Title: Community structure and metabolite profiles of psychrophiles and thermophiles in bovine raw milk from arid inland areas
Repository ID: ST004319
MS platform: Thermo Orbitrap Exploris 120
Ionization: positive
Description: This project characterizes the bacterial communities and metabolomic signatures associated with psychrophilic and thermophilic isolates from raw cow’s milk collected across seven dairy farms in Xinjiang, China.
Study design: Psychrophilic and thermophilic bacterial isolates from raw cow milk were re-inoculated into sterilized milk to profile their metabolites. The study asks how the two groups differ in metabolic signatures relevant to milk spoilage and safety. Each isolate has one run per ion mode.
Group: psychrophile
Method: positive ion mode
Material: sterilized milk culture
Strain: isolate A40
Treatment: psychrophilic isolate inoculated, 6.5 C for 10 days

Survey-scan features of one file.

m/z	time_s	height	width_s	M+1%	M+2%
812.6158	395	9.1e4	16	-	-
349.2742	395	8.5e4	3	-	-
244.1911	395	8.3e4	2	-	-
281.2480	395	8.1e4	9	-	-
861.3775	395	7.7e4	1	-	-
360.2905	395	1.0e5	2	-	-
277.2167	395	9.0e4	19	-	-
592.4956	395	1.6e5	2	-	-
906.4346	395	1.2e5	2	-	-
371.3167	395	7.4e4	2	-	-
131.9744	396	1.0e5	8	-	-
225.1855	396	8.0e4	3	-	-
408.3529	396	7.2e4	3	-	-
193.1591	396	1.7e5	5	-	-
703.5090	396	1.5e5	9	-	-
295.2273	396	1.4e5	10	-	-
613.3894	396	1.2e5	11	-	-
215.1258	396	1.2e5	18	-	-
488.4835	396	1.0e5	6	-	-
140.0684	396	9.9e4	3	-	-
657.6243	396	9.8e4	2	-	-
396.7175	396	9.1e4	4	-	-
226.9520	396	8.0e4	1	-	-
427.2118	396	7.9e4	3	-	-
536.4380	396	6.4e4	3	-	-
572.5415	396	5.7e4	2	-	-
197.1539	396	1.6e5	3	-	-
263.2374	396	8.9e4	9	-	-
852.4058	397	1.0e5	3	-	-
317.2102	397	1.0e5	3	-	-
255.2325	397	1.2e5	5	-	-
535.2712	397	1.2e5	7	-	-
138.9955	397	9.1e4	6	-	-
806.5710	397	8.1e4	5	-	-
248.1704	397	7.1e4	2	-	-
100.0642	397	6.7e4	3	-	-
277.1804	397	3.6e5	3	-	-
105.0337	397	1.2e5	4	-	-
781.7638	397	1.2e5	6	-	-
676.4917	397	1.1e5	25	-	-
